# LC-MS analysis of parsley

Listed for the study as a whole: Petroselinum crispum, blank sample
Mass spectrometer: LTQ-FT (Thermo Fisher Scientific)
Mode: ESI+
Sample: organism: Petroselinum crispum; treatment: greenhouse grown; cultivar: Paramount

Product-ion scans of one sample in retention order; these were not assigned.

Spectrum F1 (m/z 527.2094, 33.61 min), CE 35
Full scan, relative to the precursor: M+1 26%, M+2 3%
167.1464,"35"
222.1461,"33"
346.3739,"83"
348.3692,"38"
365.2582,"1000"
376.3132,"32"
408.2027,"37"
479.7723,"38"
481.3816,"38"
482.4076,"40"
491.0784,"53"
508.2010,"171"
509.2239,"222"
517.8203,"68"

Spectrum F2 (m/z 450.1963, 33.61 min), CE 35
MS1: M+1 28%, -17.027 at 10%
144.9988,"1000"
162.9901,"493"
205.0018,"239"
217.1026,"938"
234.9972,"979"
247.1255,"267"
258.8467,"166"
265.1056,"215"
270.1899,"130"
270.9297,"162"
295.0570,"480"
300.9876,"409"
432.0063,"219"
432.8560,"324"

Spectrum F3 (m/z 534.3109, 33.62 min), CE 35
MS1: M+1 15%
177.0668,"21"
220.9773,"18"
239.0524,"16"
327.1548,"1000"
354.9047,"10"

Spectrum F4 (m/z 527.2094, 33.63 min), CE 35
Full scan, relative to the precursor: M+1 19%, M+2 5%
252.8968,"40"
347.1699,"38"
360.1062,"38"
363.2542,"82"
364.3747,"237"
365.3290,"1000"
444.3922,"41"
479.5670,"34"
491.3273,"42"
499.5986,"46"
508.2398,"139"
509.4719,"38"
514.4236,"67"
518.0370,"55"

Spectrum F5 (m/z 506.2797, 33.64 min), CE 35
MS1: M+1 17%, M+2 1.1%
177.0793,"14"
221.1338,"11"
327.2332,"561"
328.3058,"1000"
489.6895,"42"

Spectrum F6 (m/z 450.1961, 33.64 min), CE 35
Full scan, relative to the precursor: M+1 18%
145.0279,"863"
162.9153,"375"
175.0527,"178"
205.0212,"273"
217.0643,"824"
234.9858,"1000"
247.0475,"240"
252.7486,"240"
258.7106,"263"
265.0143,"289"
270.8310,"177"
294.9941,"442"
300.9628,"438"
433.0036,"292"

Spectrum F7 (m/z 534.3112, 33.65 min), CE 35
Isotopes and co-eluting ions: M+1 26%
177.1116,"17"
221.0392,"19"
239.1386,"15"
327.1666,"1000"

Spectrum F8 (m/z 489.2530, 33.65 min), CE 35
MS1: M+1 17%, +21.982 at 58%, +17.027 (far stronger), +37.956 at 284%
237.0680,"39"
238.8929,"21"
277.2139,"22"
327.1227,"144"
357.3442,"42"
360.1147,"23"
398.7852,"35"
412.8130,"21"
427.1342,"26"
433.9764,"65"
443.4347,"125"
445.2310,"1000"
446.3563,"21"
471.2029,"153"

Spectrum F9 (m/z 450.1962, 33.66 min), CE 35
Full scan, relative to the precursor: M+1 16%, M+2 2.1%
145.0622,"1000"
162.8152,"403"
175.1039,"120"
204.9671,"264"
217.0364,"989"
229.0192,"108"
234.9771,"988"
247.1148,"181"
258.7641,"236"
265.1212,"306"
270.8028,"210"
295.0919,"342"
300.8498,"632"
433.0023,"196"

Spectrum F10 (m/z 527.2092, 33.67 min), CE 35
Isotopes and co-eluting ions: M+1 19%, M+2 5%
235.2171,"26"
347.7122,"46"
365.2695,"1000"
366.2592,"44"
394.0956,"33"
395.1254,"21"
396.4284,"25"
397.2249,"21"
436.3925,"20"
480.8040,"38"
481.8017,"28"
491.0740,"35"
508.3099,"54"
509.0472,"242"

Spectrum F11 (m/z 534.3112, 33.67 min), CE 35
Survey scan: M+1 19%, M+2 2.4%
176.9874,"21"
221.1051,"18"
239.1496,"13"
283.1720,"12"
309.1337,"11"
327.1833,"1000"

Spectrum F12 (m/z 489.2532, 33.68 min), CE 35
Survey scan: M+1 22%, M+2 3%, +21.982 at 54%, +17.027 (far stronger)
165.0942,"58"
252.9540,"32"
313.0262,"46"
327.0393,"68"
342.1696,"56"
357.1796,"107"
403.4828,"42"
431.2737,"87"
442.2078,"40"
443.3365,"157"
445.2401,"1000"
457.0810,"38"
466.9937,"49"
471.2516,"222"

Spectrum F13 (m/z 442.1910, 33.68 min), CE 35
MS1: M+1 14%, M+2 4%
144.1180,"59"
145.1299,"66"
207.1728,"47"
275.0913,"57"
280.2990,"309"
303.1061,"40"
320.8226,"188"
338.8568,"1000"
361.7990,"540"
378.4148,"87"
396.3213,"66"
397.1181,"46"
406.8340,"137"
433.6818,"190"

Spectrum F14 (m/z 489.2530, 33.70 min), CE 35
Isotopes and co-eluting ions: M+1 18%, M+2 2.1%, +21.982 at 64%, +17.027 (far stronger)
327.2075,"143"
357.3943,"105"
383.1933,"60"
403.3990,"45"
409.0030,"55"
431.2284,"143"
443.4296,"86"
445.1667,"1000"
446.1836,"36"
453.0999,"88"
457.3270,"62"
459.3071,"37"
471.2154,"213"
472.1626,"51"

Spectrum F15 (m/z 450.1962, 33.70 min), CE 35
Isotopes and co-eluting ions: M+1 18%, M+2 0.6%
144.9981,"866"
145.9800,"722"
163.1275,"290"
217.1397,"642"
218.0910,"912"
235.0027,"659"
236.0208,"1000"
252.7996,"377"
294.8378,"263"
296.0703,"299"
300.9982,"325"
301.9589,"587"
433.1449,"284"
433.8731,"349"

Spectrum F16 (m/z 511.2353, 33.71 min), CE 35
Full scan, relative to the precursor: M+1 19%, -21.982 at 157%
349.1788,"1000"
350.2797,"116"
391.2783,"16"

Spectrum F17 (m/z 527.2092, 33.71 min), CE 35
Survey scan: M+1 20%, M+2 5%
273.2874,"78"
328.2036,"73"
365.2526,"833"
366.2598,"1000"
367.2214,"89"
388.8080,"96"
398.2462,"86"
408.3666,"106"
442.4850,"98"
446.1074,"100"
452.2518,"106"
482.1368,"137"
484.0231,"92"
510.1814,"560"

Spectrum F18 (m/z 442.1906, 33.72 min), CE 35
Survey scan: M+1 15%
280.1396,"89"
286.1246,"122"
308.2132,"76"
320.7044,"599"
338.6970,"1000"
339.2992,"313"
370.3383,"66"
380.2066,"64"
390.7788,"164"
394.9612,"83"
404.7582,"162"
424.3365,"166"
433.3798,"334"
434.0117,"91"

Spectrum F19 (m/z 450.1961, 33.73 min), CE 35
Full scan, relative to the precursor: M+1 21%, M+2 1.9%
145.0017,"734"
145.9657,"650"
162.9938,"328"
163.9373,"263"
217.0466,"502"
218.0847,"1000"
234.9442,"635"
236.0278,"788"
253.1812,"479"
258.7966,"326"
296.1109,"320"
300.8022,"308"
301.8915,"556"
433.3246,"389"

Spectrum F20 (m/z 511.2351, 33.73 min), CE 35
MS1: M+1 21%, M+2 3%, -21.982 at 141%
349.2142,"1000"
350.1527,"110"
391.2374,"23"
493.1614,"12"

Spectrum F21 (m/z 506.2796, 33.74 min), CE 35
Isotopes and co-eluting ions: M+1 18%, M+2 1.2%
177.1237,"10"
327.2067,"496"
328.2938,"495"
329.1914,"1000"
490.5296,"57"

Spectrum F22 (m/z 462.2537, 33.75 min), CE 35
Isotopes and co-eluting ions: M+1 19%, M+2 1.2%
209.1821,"28"
210.0999,"22"
283.1390,"574"
284.1226,"1000"
445.3310,"58"
446.0023,"18"

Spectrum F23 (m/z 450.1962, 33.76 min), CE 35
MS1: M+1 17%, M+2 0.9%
144.9850,"1000"
146.1122,"801"
162.8412,"384"
205.9838,"265"
217.0329,"510"
218.0393,"925"
234.7883,"577"
235.9723,"988"
266.0601,"389"
294.8862,"341"
295.9853,"411"
300.9621,"311"
301.8628,"547"
433.3069,"281"

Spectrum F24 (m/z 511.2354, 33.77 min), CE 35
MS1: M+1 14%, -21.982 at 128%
349.2151,"1000"
350.2903,"104"
391.3292,"17"

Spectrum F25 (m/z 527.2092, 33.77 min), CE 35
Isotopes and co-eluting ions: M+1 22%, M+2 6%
280.2009,"18"
354.8450,"13"
365.1219,"1000"
366.2978,"341"
388.8819,"25"
395.4228,"20"
397.9977,"17"
440.2234,"13"
447.2298,"30"
451.9767,"20"
461.4296,"28"
482.1937,"122"
509.3309,"55"
510.3279,"91"

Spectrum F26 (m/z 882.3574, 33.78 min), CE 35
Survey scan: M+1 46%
317.1280,"116"
536.2727,"379"
558.4755,"196"
580.7499,"272"
614.3066,"199"
703.0903,"298"
720.4677,"339"
730.6325,"447"
791.7574,"240"
794.3478,"116"
796.6605,"616"
820.0858,"367"
838.4229,"1000"
864.2684,"465"

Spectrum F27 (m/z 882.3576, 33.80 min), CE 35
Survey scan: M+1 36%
535.2330,"183"
616.2358,"261"
646.9865,"234"
656.6229,"642"
706.0513,"247"
720.3464,"222"
735.6859,"106"
749.4617,"1000"

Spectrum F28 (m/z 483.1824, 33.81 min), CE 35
207.1736,"32"
302.2953,"40"
303.2626,"83"
321.2063,"1000"
337.3186,"43"
342.2079,"30"
359.2813,"39"
367.8007,"46"
402.3146,"93"
412.9526,"30"
439.3829,"170"
451.0157,"37"
452.9051,"39"
465.2439,"360"

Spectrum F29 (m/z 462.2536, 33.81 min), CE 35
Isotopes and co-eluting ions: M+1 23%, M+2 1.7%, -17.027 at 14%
209.0971,"33"
210.0785,"27"
283.1966,"694"
284.1661,"1000"
301.2401,"16"
444.7144,"13"
445.7219,"72"

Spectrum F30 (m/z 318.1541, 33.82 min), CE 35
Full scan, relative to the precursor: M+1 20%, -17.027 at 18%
121.0399,"42"
156.1839,"13"
179.0185,"48"
180.0620,"72"
187.0354,"171"
205.0387,"688"
229.1353,"362"
247.0391,"632"
263.2738,"17"
265.0240,"1000"
282.2506,"18"
283.1333,"48"
300.3069,"289"
301.0772,"735"
